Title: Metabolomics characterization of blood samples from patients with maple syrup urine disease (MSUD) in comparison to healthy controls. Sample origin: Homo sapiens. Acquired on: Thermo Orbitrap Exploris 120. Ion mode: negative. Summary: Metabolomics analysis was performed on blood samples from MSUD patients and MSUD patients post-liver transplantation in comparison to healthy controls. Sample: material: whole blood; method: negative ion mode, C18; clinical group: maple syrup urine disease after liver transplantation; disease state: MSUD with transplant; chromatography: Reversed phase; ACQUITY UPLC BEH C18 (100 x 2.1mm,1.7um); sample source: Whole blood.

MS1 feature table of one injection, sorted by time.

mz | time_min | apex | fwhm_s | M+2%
397.2231 | 2.00 | 6.7e4 | 5 | -
442.9980 | 2.01 | 1.1e5 | 11 | -
429.1920 | 2.01 | 9.3e4 | 5 | -
207.1390 | 2.01 | 2.1e5 | 3 | -
237.1496 | 2.01 | 1.5e5 | 4 | -
533.2716 | 2.01 | 1.4e5 | 5 | -
318.9544 | 2.01 | 8.6e4 | 8 | -
150.0263 | 2.01 | 6.9e4 | 15 | -
490.2166 | 2.01 | 6.7e4 | 4 | -
453.3224 | 2.02 | 1.5e5 | 5 | -
151.0227 | 2.02 | 1.2e5 | 19 | -
262.0957 | 2.02 | 1.2e5 | 4 | -
183.1391 | 2.02 | 9.8e4 | 7 | -
556.2681 | 2.02 | 5.9e4 | 5 | -
337.2386 | 2.02 | 4.4e5 | 7 | -
492.2733 | 2.02 | 4.2e5 | 8 | -
102.9320 | 2.02 | 4.2e5 | 24 | -
594.3416 | 2.02 | 2.4e5 | 4 | -
257.1759 | 2.02 | 2.1e5 | 2 | -
556.3315 | 2.02 | 8.9e4 | 4 | -
351.1199 | 2.02 | 8.5e4 | 2 | -
540.2733 | 2.03 | 9.4e4 | 8 | -
475.1986 | 2.03 | 9.2e4 | 7 | -
291.1966 | 2.03 | 9.2e4 | 3 | -
339.1198 | 2.03 | 8.9e4 | 2 | -
303.9612 | 2.03 | 6.9e4 | 21 | -
431.1842 | 2.03 | 7.5e5 | 3 | -
448.1743 | 2.03 | 5.5e5 | 3 | -
517.1302 | 2.03 | 4.7e5 | 3 | -
532.2683 | 2.03 | 4.1e5 | 8 | -
171.1391 | 2.03 | 3.6e5 | 4 | -
194.0823 | 2.03 | 2.7e5 | 3 | -
251.1323 | 2.03 | 2.5e5 | 3 | -
430.8708 | 2.03 | 2.0e5 | 2 | -
239.1653 | 2.03 | 1.7e5 | 3 | -
426.8767 | 2.03 | 1.4e5 | 2 | -
485.1036 | 2.03 | 1.2e5 | 4 | -
538.2787 | 2.03 | 1.1e5 | 6 | -
471.1962 | 2.03 | 1.1e5 | 3 | -
592.3258 | 2.03 | 9.0e4 | 5 | -
432.8679 | 2.03 | 8.5e4 | 3 | -
414.9786 | 2.03 | 8.0e4 | 10 | -
263.1652 | 2.03 | 7.5e4 | 4 | -
251.9929 | 2.03 | 6.8e4 | 13 | -
173.8824 | 2.03 | 6.3e4 | 2 | -
339.2540 | 2.04 | 5.5e5 | 6 | -
513.1224 | 2.04 | 5.3e5 | 4 | -
428.8738 | 2.04 | 2.4e5 | 3 | -
557.1292 | 2.04 | 1.9e5 | 2 | -
421.1553 | 2.04 | 1.4e5 | 2 | -
457.2042 | 2.04 | 1.2e5 | 2 | -
413.1637 | 2.04 | 9.4e4 | 3 | -
520.1997 | 2.04 | 8.8e4 | 4 | -
488.8950 | 2.04 | 8.6e4 | 3 | -
357.2453 | 2.04 | 7.1e4 | 4 | -
316.9077 | 2.04 | 6.9e4 | 1 | -
302.9633 | 2.04 | 6.8e4 | 8 | -
283.1374 | 2.04 | 1.6e5 | 3 | -
185.9112 | 2.04 | 1.5e5 | 10 | -
490.2577 | 2.04 | 1.4e5 | 5 | -
295.1374 | 2.04 | 1.2e5 | 5 | -
337.1331 | 2.04 | 9.8e4 | 2 | -
499.2146 | 2.04 | 8.4e4 | 4 | -
132.9234 | 2.04 | 6.9e4 | 21 | -
371.1531 | 2.05 | 3.5e5 | 3 | -
476.1924 | 2.05 | 1.5e5 | 5 | -
325.2386 | 2.05 | 1.1e5 | 6 | -
325.1195 | 2.05 | 7.4e4 | 5 | -
477.3222 | 2.05 | 6.4e4 | 2 | -
359.2419 | 2.05 | 5.6e5 | 2 | 23
413.1971 | 2.05 | 5.3e5 | 4 | -
315.2541 | 2.05 | 3.6e5 | 2 | -
358.2454 | 2.05 | 3.3e5 | 2 | 27
560.2996 | 2.05 | 1.9e5 | 6 | -
314.2380 | 2.05 | 1.9e5 | 3 | -
172.1424 | 2.05 | 6.4e4 | 2 | -
78.9189 | 2.05 | 7.6e5 | 5 | -
449.1737 | 2.05 | 2.7e5 | 5 | 37
583.2564 | 2.06 | 5.7e5 | 3 | -
225.1496 | 2.06 | 1.9e5 | 3 | -
514.2582 | 2.06 | 1.3e5 | 2 | -
497.9465 | 2.06 | 1.1e5 | 2 | -
314.0777 | 2.06 | 9.8e4 | 4 | -
313.0786 | 2.06 | 6.7e5 | 3 | -
460.2060 | 2.06 | 5.3e5 | 5 | -
293.1395 | 2.06 | 2.6e5 | 3 | -
414.2004 | 2.06 | 1.7e5 | 4 | -
316.9789 | 2.06 | 1.2e5 | 11 | -
91.0220 | 2.06 | 1.2e5 | 2 | -
561.3030 | 2.06 | 6.8e4 | 6 | -
339.2349 | 2.07 | 2.9e5 | 3 | -
364.2574 | 2.07 | 1.0e5 | 5 | -
719.5346 | 2.07 | 7.5e4 | 12 | -
247.8923 | 2.07 | 6.3e4 | 6 | -
267.1966 | 2.07 | 4.4e5 | 6 | -
383.2423 | 2.07 | 6.3e4 | 4 | -
160.9390 | 2.08 | 1.4e5 | 3 | -
271.2375 | 2.08 | 6.2e4 | 2 | -
128.9497 | 2.08 | 5.4e5 | 8 | -
363.2539 | 2.08 | 3.0e5 | 6 | -
